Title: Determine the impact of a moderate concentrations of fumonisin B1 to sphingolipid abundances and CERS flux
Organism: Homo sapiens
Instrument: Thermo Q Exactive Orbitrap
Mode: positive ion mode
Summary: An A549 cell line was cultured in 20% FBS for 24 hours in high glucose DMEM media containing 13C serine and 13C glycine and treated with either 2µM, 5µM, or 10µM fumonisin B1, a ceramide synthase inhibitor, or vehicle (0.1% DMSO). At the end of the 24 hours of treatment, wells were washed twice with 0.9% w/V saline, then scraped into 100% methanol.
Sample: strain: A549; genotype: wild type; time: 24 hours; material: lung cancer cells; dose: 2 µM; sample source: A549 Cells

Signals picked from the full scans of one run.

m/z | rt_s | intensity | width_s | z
939.551 | 774 | 2.9e5 | 11 | -
1519.246 | 774 | 1.8e5 | 4 | -
915.696 | 774 | 1.6e5 | 3 | -
762.601 | 775 | 8.0e5 | 8 | -
834.671 | 775 | 7.2e5 | 4 | -
827.631 | 775 | 6.5e5 | 5 | -
957.580 | 775 | 2.3e5 | 9 | -
641.588 | 775 | 1.8e5 | 3 | -
810.683 | 776 | 1.8e6 | 6 | 1
832.665 | 776 | 6.3e5 | 4 | 1
1012.727 | 776 | 4.2e5 | 5 | 1
930.850 | 776 | 2.5e5 | 24 | -
826.659 | 776 | 2.2e5 | 4 | -
692.635 | 776 | 1.9e5 | 18 | -
794.678 | 776 | 1.1e6 | 5 | 1
990.746 | 776 | 1.1e6 | 5 | 1
802.690 | 776 | 5.9e5 | 6 | -
826.626 | 776 | 5.5e5 | 7 | -
1576.339 | 776 | 3.0e5 | 5 | 1
748.586 | 776 | 2.9e5 | 5 | 1
828.693 | 776 | 2.6e5 | 6 | -
1545.259 | 776 | 2.3e5 | 4 | -
753.716 | 776 | 2.1e5 | 8 | -
918.687 | 776 | 2.0e5 | 4 | -
988.928 | 776 | 1.8e5 | 16 | -
640.318 | 776 | 1.6e5 | 8 | -
888.646 | 777 | 8.9e5 | 10 | 1
792.671 | 777 | 6.6e5 | 5 | 1
630.619 | 777 | 4.9e5 | 5 | 1
972.734 | 777 | 2.8e5 | 6 | 1
600.520 | 777 | 2.6e5 | 12 | -
956.579 | 777 | 2.3e5 | 11 | -
750.594 | 777 | 1.9e5 | 4 | -
940.555 | 777 | 1.9e5 | 7 | -
756.554 | 777 | 1.7e5 | 7 | -
717.677 | 777 | 1.7e5 | 6 | -
773.646 | 777 | 1.6e5 | 3 | -
803.693 | 777 | 1.2e6 | 6 | 1
1600.348 | 777 | 6.3e5 | 5 | 1
762.636 | 777 | 4.3e5 | 6 | -
1648.348 | 777 | 3.1e5 | 5 | -
686.593 | 777 | 2.9e5 | 7 | -
334.186 | 777 | 2.4e5 | 282 | -
1624.335 | 777 | 2.3e5 | 4 | -
757.595 | 778 | 1.2e6 | 13 | -
1602.354 | 778 | 1.1e6 | 5 | 1
699.255 | 778 | 7.7e5 | 4 | 1
776.593 | 778 | 2.7e5 | 6 | -
1570.269 | 778 | 2.1e5 | 7 | -
698.255 | 778 | 9.8e5 | 5 | -
821.734 | 778 | 7.8e5 | 7 | -
1220.514 | 778 | 2.5e5 | 4 | -
1230.503 | 778 | 2.4e5 | 5 | 2
1680.341 | 778 | 2.3e5 | 4 | -
919.678 | 778 | 2.2e5 | 3 | -
825.171 | 778 | 1.9e5 | 4 | -
1148.790 | 778 | 1.6e5 | 4 | -
851.641 | 779 | 1.5e6 | 7 | 1
1626.364 | 779 | 1.3e6 | 5 | 1
634.613 | 779 | 4.7e5 | 6 | 1
1635.422 | 779 | 4.5e5 | 3 | 1
1243.009 | 779 | 2.8e5 | 6 | 2
846.705 | 779 | 2.6e5 | 5 | -
1587.315 | 779 | 2.5e5 | 4 | 1
763.642 | 779 | 2.4e5 | 7 | -
1060.283 | 779 | 1.9e5 | 4 | -
391.284 | 779 | 1.8e5 | 47 | -
796.667 | 779 | 1.3e6 | 6 | 1
891.694 | 779 | 1.2e6 | 5 | 1
1649.347 | 779 | 3.6e5 | 5 | 1
1593.268 | 779 | 3.5e5 | 4 | 1
870.635 | 779 | 3.4e5 | 9 | -
869.674 | 779 | 2.9e5 | 9 | -
1639.355 | 779 | 2.5e5 | 2 | 1
536.166 | 779 | 2.2e5 | 32 | -
855.177 | 779 | 2.1e5 | 7 | -
1572.280 | 779 | 2.1e5 | 3 | -
1604.309 | 779 | 2.0e5 | 4 | 1
1567.246 | 779 | 2.0e5 | 6 | -
1242.007 | 779 | 2.0e5 | 6 | -
506.530 | 780 | 1.0e6 | 5 | 1
843.696 | 780 | 2.4e5 | 13 | -
1248.041 | 780 | 1.8e5 | 5 | -
860.697 | 780 | 3.5e5 | 7 | 1
636.620 | 780 | 3.0e5 | 5 | 1
837.172 | 780 | 2.9e5 | 6 | -
778.599 | 780 | 2.7e5 | 6 | -
427.323 | 780 | 2.6e5 | 7 | -
1440.320 | 780 | 2.2e5 | 2 | 1
836.169 | 780 | 1.7e5 | 6 | -
846.729 | 781 | 5.5e5 | 8 | -
1368.384 | 781 | 4.3e5 | 4 | 1
1462.303 | 781 | 4.9e5 | 5 | 1
1254.277 | 781 | 2.8e5 | 4 | 1
611.185 | 781 | 2.1e5 | 15 | -
719.579 | 781 | 1.8e5 | 7 | -
608.625 | 782 | 2.0e6 | 5 | -
591.621 | 782 | 1.4e6 | 5 | 1
626.636 | 782 | 1.1e6 | 5 | -
665.598 | 782 | 4.5e5 | 5 | 1
648.618 | 782 | 4.1e5 | 7 | -
840.683 | 782 | 3.5e5 | 8 | -
802.661 | 782 | 2.6e5 | 12 | -
845.702 | 782 | 1.9e5 | 14 | -
589.519 | 782 | 1.8e5 | 11 | -
426.319 | 782 | 1.8e5 | 5 | -
1276.259 | 782 | 5.4e5 | 4 | 1
1218.132 | 782 | 5.2e5 | 4 | 1
895.633 | 782 | 3.4e5 | 14 | -
607.470 | 782 | 2.6e5 | 5 | -
579.621 | 782 | 2.4e5 | 3 | -
1404.176 | 782 | 2.3e5 | 4 | 1
769.559 | 782 | 2.2e5 | 14 | -
725.531 | 782 | 2.2e5 | 15 | -
624.557 | 782 | 2.0e5 | 11 | -
313.274 | 783 | 1.9e6 | 5 | 1
814.637 | 783 | 1.0e6 | 4 | -
686.572 | 783 | 6.8e5 | 6 | 1
828.589 | 783 | 2.8e5 | 10 | 1
792.708 | 783 | 2.6e5 | 9 | -
871.638 | 783 | 1.9e5 | 10 | -
393.195 | 783 | 1.7e5 | 18 | -
806.608 | 783 | 1.4e6 | 6 | 1
633.582 | 783 | 1.0e6 | 7 | 1
669.546 | 783 | 2.4e5 | 7 | 1
883.695 | 783 | 1.8e5 | 9 | -
792.569 | 783 | 1.8e5 | 24 | -
800.654 | 784 | 2.0e6 | 14 | 1
912.717 | 784 | 1.7e5 | 8 | -
640.318 | 784 | 1.6e5 | 24 | -
918.688 | 784 | 1.6e5 | 8 | -
834.601 | 784 | 2.0e5 | 12 | -
691.527 | 784 | 1.8e5 | 8 | -
904.681 | 784 | 1.7e5 | 13 | -
796.584 | 785 | 1.0e6 | 6 | 1
866.724 | 785 | 7.0e5 | 15 | 1
885.706 | 785 | 5.8e5 | 5 | 1
940.740 | 785 | 4.7e5 | 8 | 1
745.594 | 785 | 3.6e5 | 11 | -
893.626 | 785 | 3.5e5 | 12 | 1
786.684 | 785 | 2.4e5 | 4 | -
874.670 | 785 | 2.0e5 | 7 | -
854.665 | 785 | 7.0e5 | 11 | 1
692.635 | 785 | 4.0e5 | 14 | -
913.220 | 785 | 2.3e5 | 10 | -
854.604 | 786 | 2.6e5 | 10 | 1
860.296 | 786 | 1.8e5 | 16 | -
793.712 | 786 | 1.6e5 | 10 | -
579.583 | 787 | 5.7e5 | 6 | 1
553.460 | 787 | 2.5e5 | 5 | -
831.714 | 787 | 1.7e5 | 3 | -
548.504 | 788 | 1.2e6 | 5 | 1
786.638 | 788 | 3.2e5 | 9 | 1
974.752 | 788 | 2.5e5 | 5 | 1
602.587 | 788 | 3.8e5 | 9 | 1
919.853 | 788 | 2.4e5 | 8 | -
693.638 | 788 | 2.3e5 | 14 | -
840.635 | 788 | 2.2e5 | 6 | -
475.415 | 788 | 1.7e5 | 4 | -
832.716 | 789 | 3.1e5 | 4 | 1
930.850 | 789 | 3.1e5 | 29 | -
920.646 | 789 | 1.9e5 | 8 | 1
766.539 | 789 | 1.6e5 | 15 | -
794.643 | 789 | 4.4e5 | 6 | 1
942.240 | 789 | 1.8e5 | 9 | -
822.599 | 790 | 5.6e5 | 8 | -
914.663 | 790 | 4.0e5 | 5 | 1
697.590 | 790 | 1.7e5 | 10 | 1
861.683 | 790 | 6.6e5 | 7 | 1
903.742 | 790 | 5.7e5 | 19 | -
824.606 | 790 | 2.1e5 | 4 | -
595.530 | 791 | 4.9e5 | 5 | 1
780.673 | 791 | 2.4e5 | 5 | 1
958.879 | 791 | 1.9e5 | 41 | 1
625.520 | 791 | 1.8e5 | 16 | -
633.486 | 791 | 7.2e5 | 6 | 1
1212.036 | 791 | 5.4e5 | 4 | 1
798.684 | 791 | 4.7e5 | 5 | 1
872.651 | 791 | 3.3e5 | 7 | -
820.664 | 791 | 3.1e5 | 5 | 1
828.706 | 791 | 2.2e5 | 5 | -
901.797 | 791 | 2.0e5 | 14 | -
832.622 | 791 | 2.0e5 | 6 | -
811.668 | 792 | 9.8e5 | 6 | 1
659.598 | 792 | 4.9e5 | 10 | 1
712.588 | 792 | 3.4e5 | 6 | 1
569.439 | 792 | 3.1e5 | 6 | -
1208.083 | 792 | 1.7e5 | 4 | -
311.258 | 792 | 1.6e5 | 7 | -
494.530 | 792 | 2.2e5 | 7 | -
662.573 | 793 | 5.0e5 | 7 | 1
668.596 | 793 | 4.4e5 | 6 | 1
904.746 | 793 | 3.7e5 | 21 | -
829.708 | 793 | 3.7e5 | 5 | -
738.734 | 793 | 2.5e5 | 7 | 1
645.546 | 793 | 2.0e5 | 7 | -
535.509 | 793 | 1.8e5 | 18 | -
873.655 | 793 | 1.8e5 | 8 | -
887.790 | 793 | 1.8e5 | 20 | -
864.646 | 793 | 2.0e6 | 7 | 1
628.603 | 793 | 1.4e6 | 5 | 1
802.624 | 793 | 1.2e6 | 10 | 1
646.614 | 793 | 8.6e5 | 5 | 1
788.654 | 793 | 5.3e5 | 8 | -
880.680 | 793 | 3.2e5 | 10 | -
880.621 | 793 | 2.5e5 | 10 | -
823.603 | 793 | 2.4e5 | 9 | -
919.716 | 793 | 2.4e5 | 14 | 1
586.466 | 793 | 2.4e5 | 8 | -
969.733 | 794 | 2.5e5 | 23 | -
631.613 | 794 | 2.2e5 | 5 | -
960.803 | 794 | 1.6e5 | 18 | -
971.261 | 794 | 1.5e5 | 6 | -
804.589 | 795 | 5.7e5 | 6 | 1
881.625 | 795 | 1.7e5 | 16 | -
855.684 | 795 | 1.9e6 | 7 | 1
826.624 | 795 | 9.2e5 | 5 | 1
686.572 | 795 | 3.3e5 | 5 | 1
886.788 | 795 | 2.6e5 | 72 | -
931.853 | 795 | 2.5e5 | 27 | -
641.587 | 795 | 2.2e5 | 8 | -
605.512 | 795 | 1.7e5 | 5 | -
839.689 | 796 | 1.7e6 | 5 | -
998.819 | 796 | 1.0e6 | 21 | -
622.605 | 796 | 4.8e5 | 5 | 1
601.520 | 796 | 1.9e5 | 7 | -
1255.082 | 796 | 1.6e5 | 4 | -
854.683 | 796 | 1.3e6 | 9 | -
754.693 | 796 | 1.7e5 | 12 | -
950.809 | 797 | 1.4e6 | 29 | -
676.533 | 797 | 1.1e6 | 5 | 1
824.619 | 797 | 1.1e6 | 5 | 1
644.562 | 797 | 2.8e5 | 4 | -
640.614 | 797 | 2.2e5 | 5 | -
618.546 | 797 | 2.0e5 | 5 | -
683.598 | 797 | 2.0e5 | 5 | -
871.743 | 797 | 1.9e5 | 7 | -
361.274 | 797 | 1.7e5 | 8 | -
368.321 | 798 | 1.8e6 | 5 | 1
332.321 | 798 | 1.5e6 | 5 | 1
637.571 | 798 | 3.1e5 | 5 | -
654.598 | 798 | 8.0e5 | 5 | -
1298.131 | 798 | 3.4e5 | 4 | 1
1000.825 | 798 | 3.2e5 | 20 | -
619.560 | 798 | 2.7e5 | 5 | -
867.651 | 798 | 2.5e5 | 5 | -
618.619 | 798 | 1.9e5 | 6 | -
1484.328 | 798 | 1.6e5 | 5 | 1
630.620 | 799 | 7.8e5 | 5 | 1
1658.386 | 799 | 6.0e5 | 4 | 1
666.641 | 799 | 5.4e5 | 6 | 1
659.552 | 799 | 3.7e5 | 5 | -
732.591 | 799 | 2.9e5 | 5 | 1
619.622 | 799 | 1.9e5 | 5 | -
399.251 | 799 | 1.7e5 | 49 | -
793.713 | 799 | 1.7e5 | 19 | -
645.534 | 799 | 1.6e5 | 8 | -
1678.363 | 799 | 3.1e5 | 4 | 1
1656.378 | 799 | 2.4e5 | 5 | 1
1488.245 | 799 | 2.3e5 | 5 | 1
649.519 | 799 | 2.0e5 | 18 | -
908.633 | 799 | 1.8e5 | 6 | -
604.539 | 800 | 1.4e6 | 7 | 1
868.656 | 800 | 4.5e5 | 6 | 1
842.708 | 800 | 2.5e5 | 4 | -
621.547 | 800 | 2.1e5 | 8 | -
1281.098 | 800 | 1.8e5 | 3 | 1
910.638 | 800 | 1.7e5 | 6 | 1
866.648 | 800 | 3.7e5 | 6 | -
850.634 | 801 | 1.0e6 | 6 | 1
999.822 | 801 | 7.9e5 | 23 | -
849.683 | 801 | 7.1e5 | 10 | -
826.634 | 801 | 4.4e5 | 10 | -
857.713 | 801 | 4.0e5 | 13 | 1
784.624 | 801 | 3.1e5 | 5 | -
736.755 | 801 | 2.9e5 | 6 | 1
741.710 | 801 | 2.7e5 | 9 | 1
955.765 | 801 | 2.3e5 | 25 | -
1237.342 | 801 | 1.9e5 | 5 | -
872.616 | 801 | 1.8e5 | 7 | -
659.502 | 801 | 1.8e5 | 10 | -
643.528 | 801 | 1.8e6 | 8 | 1
951.813 | 801 | 3.9e5 | 25 | -
341.305 | 801 | 2.8e5 | 18 | 1
792.710 | 801 | 2.5e5 | 16 | -
804.650 | 801 | 1.6e5 | 8 | -
809.627 | 802 | 2.1e5 | 9 | -
905.697 | 802 | 2.0e5 | 8 | -
662.573 | 802 | 1.5e6 | 5 | 1
836.698 | 802 | 2.5e5 | 5 | 1
667.528 | 803 | 7.3e5 | 5 | 1
645.546 | 803 | 5.2e5 | 5 | 1
854.709 | 803 | 4.9e5 | 6 | 1
627.535 | 803 | 4.0e5 | 19 | 1
876.690 | 803 | 3.7e5 | 8 | 1
838.706 | 803 | 3.3e5 | 5 | -
616.603 | 803 | 3.1e5 | 6 | 1
942.697 | 803 | 2.3e5 | 9 | 1
874.622 | 803 | 1.6e5 | 5 | -
972.803 | 803 | 6.5e5 | 13 | 1
954.761 | 803 | 4.9e5 | 28 | -
600.557 | 803 | 3.4e5 | 6 | 1
566.523 | 803 | 2.3e5 | 6 | 1
1150.807 | 803 | 1.5e5 | 5 | 1
915.666 | 804 | 2.3e5 | 7 | -
605.513 | 804 | 2.1e5 | 5 | 1
790.624 | 804 | 1.8e5 | 12 | -
953.758 | 805 | 7.6e5 | 25 | -
565.520 | 805 | 5.0e5 | 6 | -
880.745 | 805 | 3.4e5 | 52 | -
827.638 | 805 | 2.3e5 | 9 | -
890.663 | 805 | 6.5e5 | 12 | 1
863.735 | 805 | 3.8e5 | 16 | -
1442.404 | 805 | 2.4e5 | 5 | 1
870.740 | 805 | 2.0e5 | 23 | -
831.669 | 806 | 3.6e5 | 11 | 1
830.713 | 806 | 4.9e5 | 5 | -
371.358 | 806 | 1.9e5 | 17 | -
838.671 | 806 | 1.6e5 | 7 | -
862.732 | 807 | 5.9e5 | 18 | -
820.659 | 807 | 2.3e5 | 6 | 1
647.575 | 807 | 1.8e6 | 11 | 1
830.666 | 807 | 7.8e5 | 10 | -
780.589 | 807 | 7.3e5 | 8 | 1
664.625 | 807 | 5.3e5 | 5 | 1
617.588 | 807 | 3.2e5 | 7 | 1
802.571 | 807 | 2.4e5 | 5 | 1
642.619 | 808 | 1.7e6 | 15 | -
646.614 | 808 | 1.2e6 | 5 | 1
776.654 | 808 | 1.0e6 | 7 | 1
556.535 | 808 | 7.4e5 | 15 | -
686.606 | 808 | 4.0e5 | 6 | 1
1417.369 | 808 | 2.1e5 | 6 | 1
734.739 | 808 | 1.9e5 | 9 | 1
1268.209 | 809 | 2.2e5 | 10 | -
615.581 | 809 | 1.4e6 | 6 | 1
845.815 | 809 | 1.5e5 | 14 | -
643.623 | 810 | 7.9e5 | 16 | 1
730.650 | 810 | 5.5e5 | 13 | 1
310.311 | 810 | 3.9e5 | 5 | -
920.703 | 810 | 2.4e5 | 9 | -
871.813 | 810 | 2.0e5 | 18 | -
689.591 | 810 | 1.7e5 | 16 | -
725.694 | 810 | 1.8e6 | 17 | -
918.696 | 810 | 1.3e6 | 9 | -
840.797 | 810 | 9.6e5 | 13 | -
1267.206 | 810 | 2.2e5 | 11 | -
692.656 | 810 | 2.1e5 | 7 | 1
717.713 | 810 | 2.0e5 | 14 | -
822.636 | 810 | 1.9e5 | 9 | 1
693.544 | 810 | 1.8e5 | 12 | -
808.659 | 810 | 1.7e5 | 7 | -
798.637 | 810 | 1.7e5 | 9 | -
800.654 | 811 | 1.3e6 | 9 | 1
844.812 | 811 | 7.7e5 | 15 | -
557.539 | 811 | 2.8e5 | 14 | -
815.639 | 811 | 2.1e5 | 14 | -
794.688 | 812 | 1.9e6 | 5 | 1
632.634 | 812 | 8.5e5 | 5 | 1
919.699 | 812 | 7.5e5 | 10 | -
652.652 | 812 | 2.2e5 | 6 | -
627.576 | 812 | 2.1e5 | 7 | -
980.866 | 812 | 1.9e5 | 31 | -
864.687 | 812 | 1.8e5 | 6 | -
824.772 | 812 | 1.7e5 | 16 | -
652.533 | 812 | 1.1e6 | 5 | 1
726.698 | 812 | 1.1e6 | 16 | -
634.641 | 812 | 9.8e5 | 5 | 1
772.275 | 812 | 7.8e5 | 6 | 1
961.900 | 812 | 5.1e5 | 61 | -
1450.260 | 812 | 2.7e5 | 4 | -
331.315 | 812 | 2.3e5 | 4 | -
940.678 | 812 | 2.0e5 | 9 | -
1400.314 | 812 | 1.9e5 | 5 | -
694.518 | 812 | 1.9e5 | 4 | -
1008.892 | 812 | 1.7e5 | 33 | -
1250.130 | 813 | 1.2e6 | 4 | 1
595.561 | 813 | 8.8e5 | 5 | -
630.598 | 813 | 8.3e5 | 5 | -
966.756 | 813 | 6.4e5 | 10 | 1
614.577 | 813 | 6.3e5 | 5 | -
591.535 | 813 | 5.7e5 | 8 | 1
1245.174 | 813 | 4.8e5 | 4 | 1
760.623 | 813 | 3.5e5 | 7 | -
1460.329 | 813 | 3.2e5 | 6 | 1
1455.373 | 813 | 3.0e5 | 4 | 1
930.762 | 813 | 1.7e5 | 7 | -
856.680 | 813 | 1.2e6 | 7 | 1
626.573 | 813 | 5.6e5 | 6 | -
1300.145 | 813 | 3.5e5 | 4 | 1
629.552 | 813 | 3.3e5 | 16 | -
1261.145 | 813 | 2.3e5 | 5 | 1
643.604 | 813 | 2.3e5 | 4 | -
916.740 | 813 | 2.0e5 | 10 | -
894.745 | 813 | 1.7e5 | 25 | -
343.315 | 813 | 1.6e5 | 5 | -
646.582 | 814 | 1.8e6 | 5 | 1
635.552 | 814 | 4.4e5 | 6 | -
1404.266 | 814 | 2.5e5 | 6 | 1
685.568 | 814 | 2.3e5 | 3 | -
